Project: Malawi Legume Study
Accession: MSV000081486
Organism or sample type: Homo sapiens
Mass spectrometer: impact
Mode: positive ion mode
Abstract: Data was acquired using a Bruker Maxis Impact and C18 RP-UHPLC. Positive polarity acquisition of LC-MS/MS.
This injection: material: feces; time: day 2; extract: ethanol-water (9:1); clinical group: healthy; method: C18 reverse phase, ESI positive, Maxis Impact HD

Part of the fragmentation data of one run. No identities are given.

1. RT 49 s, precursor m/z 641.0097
641.0057 100
602.0234 80
598.9637 37
582.0285 40
528.8554 42
524.5491 43
510.1058 38
485.0262 52
333.7637 40
310.9712 46

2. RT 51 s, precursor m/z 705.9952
660.7574 9
645.0100 14
644.0101 100
622.0410 9
602.0274 11
554.6454 9
529.8270 9
472.0670 9
290.9207 9
138.0535 10

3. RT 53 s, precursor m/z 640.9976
640.9943 100
604.0612 30
602.0266 43
590.7412 28
590.1050 30
539.1007 32
534.9963 30
433.0621 28
265.0695 27
246.9238 28

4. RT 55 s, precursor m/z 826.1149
645.0181 10
644.0138 19
624.0292 9
623.0289 25
622.0269 100
388.4348 8
266.9369 7
205.0935 17
203.0563 9
188.0643 11

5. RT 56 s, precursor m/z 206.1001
189.0731 16
188.0707 100
170.0639 5
159.0912 6
147.0612 5
146.0605 27
144.0814 5
143.0734 6
118.0640 5

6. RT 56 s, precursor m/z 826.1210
675.4517 5
623.0291 29
622.0266 100
477.9886 5
472.3629 6
453.4186 5
330.9872 5
274.9381 5
205.0959 33
188.0670 24

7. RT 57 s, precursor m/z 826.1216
644.0331 8
623.0323 16
622.0261 100
571.5651 5
558.9260 5
541.8920 4
540.0054 8
393.9750 5
205.0959 38
188.0719 30

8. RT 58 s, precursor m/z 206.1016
189.0742 12
188.0706 100
170.0594 6
159.0902 8
146.0601 35
144.0801 12
143.0724 5
132.0798 6
118.0646 5

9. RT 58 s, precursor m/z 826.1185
624.0264 6
623.0319 11
622.0299 100
539.9948 8
477.9877 8
435.0880 6
360.8531 9
205.0988 38
203.0518 6
188.0695 19

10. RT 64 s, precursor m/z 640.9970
640.9976 100
602.0399 45
555.0484 37
554.9490 36
534.9353 45
490.0067 41
453.9615 34
414.9622 37
337.0148 39
186.9832 42

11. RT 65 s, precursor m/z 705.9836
705.9803 20
644.0101 100
643.9660 12
622.0399 10
602.0303 14
475.6602 7
427.5164 7
383.4580 7
364.2346 7
145.0177 7

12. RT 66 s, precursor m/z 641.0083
641.0082 100
602.0341 35
582.0252 34
576.6796 22
538.2917 29
467.4968 26
428.8151 22
415.4051 28
344.9936 22
259.9703 19

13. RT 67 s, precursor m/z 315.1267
293.7006 9
263.9706 6
234.0219 7
217.0329 6
207.0519 6
157.1019 11
150.0621 21
149.0589 100
140.9825 7
105.0330 20

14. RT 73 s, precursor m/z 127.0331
120.9970 16
116.9728 16
115.0302 18
102.9694 8
99.0431 9
84.9895 15
84.9593 100

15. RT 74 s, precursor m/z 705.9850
705.9788 25
645.0169 25
644.0103 100
643.8918 6
642.9326 6
618.4400 8
602.0278 9
555.0206 6
523.3663 7
228.9750 7

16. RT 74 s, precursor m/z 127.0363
127.0374 100
103.9730 7
103.9552 5
97.0273 5
96.9970 8
85.0491 7
84.9595 77
80.0486 8

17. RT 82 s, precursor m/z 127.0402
127.0377 100
120.9809 20
110.9750 7
84.9582 30

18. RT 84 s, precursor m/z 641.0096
641.0057 100
603.0421 29
602.0279 61
568.5287 19
406.9005 19
403.9672 21
401.8580 23
331.9631 20
246.9214 19
129.9636 22

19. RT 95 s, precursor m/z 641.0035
641.0131 100
637.9871 25
602.0136 55
585.6882 26
533.9031 21
520.7687 21
401.7530 22
356.8844 23
350.9359 25
336.9370 23

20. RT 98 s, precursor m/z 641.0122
602.0322 100
546.8850 43
542.0036 58
541.9564 67
531.9919 42
527.9348 45
518.0034 42
502.0075 58
419.4504 49
85.0257 42

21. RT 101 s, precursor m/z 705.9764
645.0107 12
644.0094 100
641.1660 6
622.0275 12
602.0521 8
538.9968 6
468.8817 8
466.9618 8
448.1919 7
248.9558 7

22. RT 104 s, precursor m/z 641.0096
602.0223 79
433.1833 82
401.0454 76
394.9185 84
376.9301 97
371.8535 100
360.2139 74
248.9896 84
242.9541 92
214.9980 87

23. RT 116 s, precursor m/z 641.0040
641.0016 64
602.0229 100
538.0298 17
520.0115 21
481.4313 16
463.7465 20
367.7664 16
300.1444 18
289.0198 19
204.0857 24

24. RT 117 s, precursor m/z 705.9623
651.4097 11
646.0157 10
645.0182 29
644.0089 100
622.0239 12
504.7372 9
460.7550 11
292.7944 9
263.8867 10
236.9059 10

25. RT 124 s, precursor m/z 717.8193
704.3627 14
622.0322 12
602.0206 12
366.1409 100
345.1761 10
230.1183 12
204.0891 47
186.0815 29
168.0676 28
138.0530 34

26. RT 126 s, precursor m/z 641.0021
640.9981 100
603.0317 49
602.0255 91
562.0168 33
523.4266 43
467.0855 31
370.9720 30
299.0639 32
292.1013 40
232.0320 55

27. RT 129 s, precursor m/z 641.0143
626.4495 38
622.0269 40
602.0228 100
550.6602 48
534.9084 38
452.4289 42
387.0530 56
297.0633 42
280.9586 48
177.0542 40

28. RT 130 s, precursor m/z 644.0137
644.0059 100
641.0104 10
622.0084 8
602.0225 12
582.0066 4
525.2213 5
437.8375 5
416.9852 5
336.8727 5
159.0104 5

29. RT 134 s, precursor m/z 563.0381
518.9594 10
444.0128 8
405.9949 8
363.0068 11
311.0287 9
295.0162 9
294.0172 8
293.9599 12
293.0139 100
195.0645 7

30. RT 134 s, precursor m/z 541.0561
499.9982 7
419.0089 7
363.0124 10
291.1031 7
273.0338 7
272.0429 11
271.0309 100
195.0096 7
157.0177 8
156.0115 70

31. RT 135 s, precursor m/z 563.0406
382.0814 6
363.0011 9
347.0313 4
303.0517 4
295.0127 20
294.0128 15
293.0137 100
271.0364 8
224.0314 4
195.0743 7

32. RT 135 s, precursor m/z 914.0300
834.0896 10
803.2383 10
644.0092 15
643.0325 11
503.3924 11
383.8914 13
366.1367 14
311.0279 16
293.0140 100
126.0546 10

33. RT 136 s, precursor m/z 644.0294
640.9833 100
603.0217 35
602.0170 84
583.0197 35
562.0161 30
344.1561 31
327.9200 36
300.0350 34
193.0289 42
75.0427 33

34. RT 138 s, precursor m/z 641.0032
641.0108 100
603.0304 27
602.0308 75
520.9771 19
455.0129 19
403.2531 26
319.9196 19
318.0064 19
209.9673 28
164.8673 19

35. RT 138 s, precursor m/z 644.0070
644.0104 100
642.0278 9
641.5072 7
641.0032 14
640.9233 8
602.0341 10
601.9703 8
508.1189 5
500.2567 6
497.0320 6

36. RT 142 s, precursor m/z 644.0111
644.0103 100
641.4988 4
640.9985 23
622.0334 10
602.0110 8
593.5851 4
563.0233 4
560.9036 5
432.2325 6
321.9498 4

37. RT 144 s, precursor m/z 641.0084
617.1239 50
510.3718 100
481.7421 52
396.0821 70
393.9637 53
364.9475 50
310.0715 60
290.9232 52
230.0004 55
212.9209 53

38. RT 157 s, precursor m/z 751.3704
546.2842 17
545.2797 29
367.1379 23
366.1423 91
204.0838 45
186.0724 17
181.1000 26
168.0652 42
144.0655 20
138.0540 100

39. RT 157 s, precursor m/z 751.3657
751.3657 12
545.2891 24
367.1479 15
366.1382 100
294.1830 8
216.0994 8
205.0912 9
204.0864 48
168.0657 33
138.0550 47

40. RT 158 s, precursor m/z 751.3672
751.3760 12
545.2896 34
367.1443 19
366.1408 100
204.0851 64
186.0745 21
171.1129 13
168.0639 28
138.0533 52
126.0544 14

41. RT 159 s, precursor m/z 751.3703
670.3466 15
545.2908 28
433.1555 15
367.1399 25
366.1413 100
294.1764 19
227.1743 20
204.0853 46
169.0759 20
138.0539 38

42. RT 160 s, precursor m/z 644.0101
644.0096 100
642.3644 2
641.5079 6
641.0036 11
603.0088 2
582.0145 3
408.2029 3
373.9422 2
329.9759 3
181.0185 2

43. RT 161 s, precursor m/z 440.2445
438.2440 41
369.1898 20
294.2185 100
293.2008 15
277.1917 29
276.2069 23
223.1408 26
206.1153 61
204.1077 24
147.0435 74

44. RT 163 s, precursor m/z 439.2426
439.2443 16
424.1874 12
332.0916 10
292.2006 67
275.1756 19
274.1918 9
221.1245 10
204.0990 33
147.0438 100
119.0422 9

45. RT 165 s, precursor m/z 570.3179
570.3099 100
567.0014 18
546.1903 16
486.9124 17
455.7946 22
417.1843 15
381.8531 15
217.1268 15
188.0819 16
154.0163 15

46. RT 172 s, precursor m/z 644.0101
644.0082 100
641.0062 17
602.0203 4
582.0229 4
554.0029 4
532.5485 4
482.4795 4
308.0846 4
264.9736 4
159.1124 3

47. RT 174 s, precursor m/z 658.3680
658.3625 100
641.0037 19
610.1038 18
602.0151 15
593.9999 19
538.6188 17
537.7395 16
443.1851 24
262.9916 15
259.9384 16

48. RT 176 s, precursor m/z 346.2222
346.2268 100
272.9076 11
271.1021 11
259.0928 9
242.1493 14
203.1226 17
185.1170 13
144.0970 10
139.1140 12
121.1059 9

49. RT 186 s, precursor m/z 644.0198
644.0113 100
640.9954 12
602.0146 6
601.1030 11
576.9869 7
517.0038 6
318.9334 6
312.9460 6
220.0269 6
140.9209 5

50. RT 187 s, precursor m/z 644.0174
644.0108 100
642.2716 7
641.5187 5
641.0084 24
602.0182 9
587.2467 5
500.4778 5
243.9517 5
182.9969 5
137.0950 6

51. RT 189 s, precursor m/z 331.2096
331.2087 100
329.1964 12
266.1421 2
251.0498 2
197.1253 2
149.0601 10
137.0603 2
134.0629 2
125.0342 2
119.0186 2

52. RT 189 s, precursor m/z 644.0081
644.0121 100
641.4992 4
641.0231 6
602.0229 12
558.0202 4
490.7715 4
483.2695 4
453.7423 4
337.9783 4
193.8596 4

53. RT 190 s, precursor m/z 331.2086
331.2069 100
329.1924 10
278.8683 3
276.8818 2
225.1024 5
207.0858 3
169.0840 3
149.0590 10
149.0231 2
86.0938 4

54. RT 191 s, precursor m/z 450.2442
450.2452 100
447.7405 11
393.4833 11
372.2457 16
343.9080 11
339.2174 11
260.0465 10
210.1245 11
144.0778 15
133.0896 10

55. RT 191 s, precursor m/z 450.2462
450.2449 100
447.7344 12
446.6967 6
431.0181 6
351.0579 6
282.9720 6
255.1424 6
218.9848 6
196.9730 6
133.0849 10

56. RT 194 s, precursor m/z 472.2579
472.2576 100
470.2557 8
469.7597 5
469.2504 11
461.2649 7
276.1533 6
218.7516 4
210.1168 4
166.0869 5
89.0582 13

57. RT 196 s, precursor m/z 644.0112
644.0128 100
642.2098 4
641.5037 7
640.9831 17
602.0349 7
595.8067 4
566.9213 4
526.8223 4
492.7255 4
470.9543 4

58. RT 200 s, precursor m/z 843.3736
843.3738 100
839.1158 21
828.8727 14
818.6225 14
644.0255 21
643.9904 15
622.0289 15
472.1862 12
371.0542 12
343.1768 15

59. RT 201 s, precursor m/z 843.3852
843.3795 100
832.1968 18
792.5862 19
759.3939 17
622.0467 28
432.2312 18
220.1393 17
159.0898 29
136.0717 16
120.0876 18

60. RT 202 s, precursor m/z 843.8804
843.8784 100
836.1229 16
828.4401 13
562.3998 14
467.6574 14
403.1810 20
324.9221 14
308.1399 13
253.1754 13
159.0901 41

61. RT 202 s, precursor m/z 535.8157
535.8179 100
527.8066 44
523.2861 47
461.0246 52
406.9095 49
392.8499 64
342.1953 55
328.1685 45
233.2816 47
154.9596 55

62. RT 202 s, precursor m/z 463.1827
463.1854 100
432.4630 9
381.1313 9
344.1694 20
333.1485 11
303.9904 9
285.1621 15
217.0140 9
143.0706 9
121.9932 9

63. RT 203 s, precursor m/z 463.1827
463.1808 100
459.1080 10
455.7532 10
402.2605 8
336.0396 8
330.9687 9
314.0699 8
290.9361 8
242.9498 10
99.9931 11

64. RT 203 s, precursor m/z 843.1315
843.1318 100
832.9004 74
793.9958 57
746.6236 66
602.0349 62
599.8517 54
221.0954 63
159.0881 66
136.0751 91
130.0645 54

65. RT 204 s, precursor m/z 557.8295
549.8304 51
549.3192 45
535.2928 45
397.0269 48
254.1413 66
232.1276 86
210.1176 43
144.0770 48
133.0845 91
89.0589 100

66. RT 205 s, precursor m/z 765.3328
765.3404 15
642.2700 10
620.8067 10
553.4481 10
520.2054 32
519.2009 100
386.1747 11
343.1666 12
283.1460 12
270.1349 10

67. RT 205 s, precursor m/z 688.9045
688.9086 75
674.7535 30
622.0275 33
587.2595 28
498.4441 30
159.0919 68
141.1020 77
136.0756 100
130.0641 80
120.0825 95

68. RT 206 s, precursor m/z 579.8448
579.8533 100
571.8295 66
568.7268 31
527.3057 26
327.0702 29
200.0627 24
177.1135 52
166.0905 53
133.0833 55
89.0581 64

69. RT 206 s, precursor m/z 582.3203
582.3246 100
580.3505 27
579.8224 12
571.8412 9
454.4112 6
413.9678 6
408.1107 7
377.1380 6
210.1114 10
133.0847 14

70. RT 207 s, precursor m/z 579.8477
572.3489 100
571.3395 70
534.0046 72
402.2754 82
395.3294 58
233.1357 60
222.1781 57
218.1011 70
167.0922 58
89.0593 85

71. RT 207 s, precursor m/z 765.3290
765.3282 45
763.3030 10
686.4084 11
641.2570 14
520.2010 31
520.1513 11
519.1972 100
344.1658 9
343.1681 49
312.1352 10

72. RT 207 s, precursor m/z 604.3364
604.3378 100
602.3503 6
601.8652 13
601.3208 8
593.8535 8
593.3383 5
553.5796 5
188.1004 6
165.0906 6
133.0890 9

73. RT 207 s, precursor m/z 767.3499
767.3391 17
765.3323 31
764.2742 8
589.3062 12
521.2066 15
520.2001 27
519.1989 100
344.1680 22
343.1638 39
211.1241 9

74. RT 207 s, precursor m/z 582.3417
571.2992 30
363.0007 40
265.1564 29
243.1553 74
221.1425 32
177.1128 87
146.0953 34
140.0653 54
133.0853 99
89.0588 100

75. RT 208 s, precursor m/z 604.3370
604.3380 100
601.8604 25
601.3260 14
593.8512 7
593.3336 16
582.6259 8
398.8766 9
300.1091 7
249.0821 8
210.1143 11

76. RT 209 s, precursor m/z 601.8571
601.8575 100
599.8913 74
599.3860 51
593.3410 46
553.0087 44
409.0531 62
371.4117 49
363.0801 47
133.0864 46
87.0458 62

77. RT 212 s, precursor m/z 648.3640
648.3704 100
645.8884 15
645.3545 15
637.3728 13
365.9330 7
340.1777 7
337.1066 22
264.0148 7
221.1349 7
177.1075 9

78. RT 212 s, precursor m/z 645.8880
645.8847 33
644.0149 100
643.9117 8
637.8762 9
637.3664 21
560.7072 8
232.1303 10
188.1068 19
166.0975 9
133.0842 13

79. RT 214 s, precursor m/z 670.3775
670.3768 100
668.3954 12
667.8954 9
659.8711 8
622.0239 16
136.0746 15
133.0864 9
130.0642 12
120.0805 7
119.0502 6

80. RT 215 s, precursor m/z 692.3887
692.3943 100
689.9121 16
689.5250 16
689.3137 30
689.1081 13
682.4068 12
681.3934 17
622.0266 14
159.0850 17
120.0798 26

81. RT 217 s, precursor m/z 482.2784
464.2859 100
324.1117 76
284.1771 58
251.1512 80
248.7832 70
243.9517 59
214.1657 59
191.9781 71
177.1122 86
133.0860 58

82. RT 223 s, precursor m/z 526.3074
519.3046 21
250.1634 14
232.1290 19
210.1185 25
199.1195 26
177.1147 15
166.0909 56
155.0960 18
133.0862 100
89.0621 34

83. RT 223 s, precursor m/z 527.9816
526.2781 24
221.1430 39
188.1052 31
177.1104 54
166.0880 44
144.0747 23
134.0876 20
133.0859 100
89.0602 52
80.0537 31

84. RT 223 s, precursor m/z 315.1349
299.1342 36
243.1115 26
241.1378 16
225.0993 35
215.1173 32
211.0870 17
186.0888 16
149.0595 100
137.0618 17
85.0273 19

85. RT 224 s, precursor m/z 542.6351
542.6367 100
540.6312 45
412.2762 10
337.2516 11
254.1417 9
221.1325 12
210.1176 19
133.0844 15
102.0666 11
89.0602 13

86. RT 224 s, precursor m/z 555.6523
550.0054 58
532.8736 59
518.2254 100
500.2074 60
192.1039 54
188.1037 57
144.0765 65
133.0857 95
124.0800 60
89.0596 73

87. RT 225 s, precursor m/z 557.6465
557.6487 100
555.9740 30
555.6284 41
555.3027 43
555.2533 23
554.2491 28
265.1380 13
166.0949 25
166.0710 12
89.0582 36

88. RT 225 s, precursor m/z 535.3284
243.1484 14
221.1389 20
199.1272 27
177.1113 56
168.1064 13
155.0964 33
133.0844 96
102.0667 15
89.0589 100
80.0530 13

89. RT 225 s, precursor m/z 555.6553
536.2344 29
518.2234 20
500.2180 18
221.1355 16
188.0982 17
177.1125 17
168.1061 15
144.0750 18
133.0862 100
89.0579 43

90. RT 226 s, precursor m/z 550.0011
452.2761 15
221.1383 24
199.1250 36
177.1119 69
155.0982 49
146.0945 34
133.0859 100
124.0793 25
102.0666 45
89.0595 71

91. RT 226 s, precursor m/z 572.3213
572.3178 100
570.6406 20
570.3121 14
569.9854 15
554.2498 9
188.1074 17
177.1132 22
166.0875 14
133.0856 13
89.0594 11

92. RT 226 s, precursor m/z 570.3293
565.0037 50
470.2862 57
221.1380 37
199.1268 46
177.1119 96
166.0907 46
146.0941 37
144.0793 43
133.0900 74
89.0583 100

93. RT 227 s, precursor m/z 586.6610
586.6624 71
584.9991 15
584.6524 31
464.2162 9
344.1751 16
343.1650 100
232.1293 9
211.1276 8
144.0763 14
133.0870 12

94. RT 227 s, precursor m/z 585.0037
579.3307 33
344.1780 61
343.1674 100
279.8192 32
232.1295 33
188.1042 33
177.1123 47
144.0795 31
133.0869 65
89.0595 76

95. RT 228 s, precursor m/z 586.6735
586.6659 31
585.0172 14
344.1674 12
343.1654 100
265.1668 14
210.1170 12
177.1089 22
166.0882 14
133.0864 37
89.0604 18

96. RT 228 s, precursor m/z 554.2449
554.2478 100
536.2273 15
522.4343 6
518.2291 21
500.2168 20
494.9632 7
473.9108 8
467.6765 7
188.1025 6
177.1212 6

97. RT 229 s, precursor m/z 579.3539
243.1549 35
221.1369 26
210.1149 17
199.1253 25
177.1133 100
155.0999 39
146.0944 23
133.0870 89
124.0809 18
89.0583 70

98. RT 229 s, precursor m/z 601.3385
601.3361 100
599.6810 60
599.3380 21
221.1391 25
188.1037 20
177.1136 28
166.0911 20
144.0770 45
133.0841 53
89.0598 80

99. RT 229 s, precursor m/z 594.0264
592.3215 29
591.3145 38
344.1714 26
343.1654 75
221.1387 48
199.1245 29
177.1122 47
155.1001 29
133.0861 100
89.0586 79

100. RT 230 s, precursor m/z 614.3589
614.3513 73
609.0130 67
607.0305 47
306.1717 59
188.1040 58
166.0889 58
133.0839 100
124.0822 53
89.0572 49
87.0415 51

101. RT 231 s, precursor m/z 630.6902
630.6860 100
629.0276 24
466.3195 29
430.2977 25
412.2859 65
337.2538 15
213.1631 16
177.1101 27
133.0840 29
89.0559 19

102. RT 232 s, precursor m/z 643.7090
643.7108 100
642.0227 26
478.4982 23
375.2060 28
308.1853 25
254.1318 24
188.0984 29
166.0896 35
133.0863 78
89.0582 59

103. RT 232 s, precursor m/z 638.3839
287.1881 17
221.1401 55
199.1302 27
177.1139 86
161.1167 17
155.0988 26
133.0849 79
124.0830 21
102.0638 17
89.0597 100

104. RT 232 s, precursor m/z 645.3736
643.6918 67
643.3425 33
243.1598 42
232.1254 31
221.1384 75
210.1141 68
188.1069 37
177.1154 91
133.0868 100
89.0568 35

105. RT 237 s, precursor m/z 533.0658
188.1017 22
177.1117 65
166.0912 24
155.1030 23
144.0769 20
133.0855 100
124.0805 29
102.0669 41
89.0594 68
80.0545 27

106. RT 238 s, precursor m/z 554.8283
232.1288 18
221.1349 23
177.1129 64
166.0895 34
144.0763 28
133.0848 100
124.0787 19
102.0674 19
89.0601 82
80.0539 17

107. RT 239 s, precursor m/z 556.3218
243.1533 16
221.1372 22
199.1221 15
177.1117 73
155.0981 28
133.0863 100
124.0815 35
117.0908 15
102.0666 17
89.0595 58

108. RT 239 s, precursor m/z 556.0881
221.1380 18
199.1233 17
177.1115 57
155.0991 29
146.0940 23
133.0860 100
124.0802 26
102.0677 35
89.0593 68
80.0540 21

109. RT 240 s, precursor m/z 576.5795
576.5723 64
254.1429 29
232.1286 28
221.1477 37
177.1124 62
166.0892 56
144.0770 42
133.0866 49
89.0600 100
80.0536 28

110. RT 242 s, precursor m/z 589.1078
221.1380 27
199.1256 33
177.1121 86
155.0994 43
146.0923 25
133.0858 100
124.0799 28
102.0671 24
89.0599 76
80.0538 22

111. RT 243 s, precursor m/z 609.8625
221.1380 20
199.1245 24
188.1032 14
177.1120 53
155.0989 16
146.0957 16
133.0852 100
102.0686 19
89.0599 72
80.0550 14

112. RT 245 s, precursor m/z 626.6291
624.0357 27
623.0314 100
541.0080 6
476.9916 5
221.1399 5
210.1186 5
190.1223 6
177.1127 11
133.0857 31
89.0593 24

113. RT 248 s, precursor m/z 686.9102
686.9072 24
221.1413 25
199.1281 16
177.1141 80
168.1074 20
155.0992 19
133.0870 100
124.0833 19
102.0690 23
89.0606 77

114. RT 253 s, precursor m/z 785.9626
785.9618 22
243.1530 21
221.1394 39
199.1264 24
177.1127 71
146.0943 20
133.0859 100
124.0810 20
117.0911 19
89.0596 87

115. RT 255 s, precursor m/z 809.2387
265.1634 28
243.1512 29
221.1366 44
199.1245 23
177.1113 75
155.0990 22
133.0846 100
124.0792 28
89.0591 82
87.0428 35

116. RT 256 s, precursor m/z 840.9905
840.9875 19
265.1635 17
243.1499 16
221.1374 35
199.1261 18
177.1113 50
133.0851 100
117.0910 18
89.0586 68
87.0424 16

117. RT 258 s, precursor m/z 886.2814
884.7614 18
265.1632 26
243.1501 34
221.1379 47
199.1255 23
190.1208 16
177.1116 63
133.0850 100
89.0584 78
87.0435 21

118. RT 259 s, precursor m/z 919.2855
917.7765 22
299.1357 33
265.1632 18
243.1488 21
221.1367 17
199.1237 18
177.1109 57
133.0847 100
117.0895 21
89.0588 67
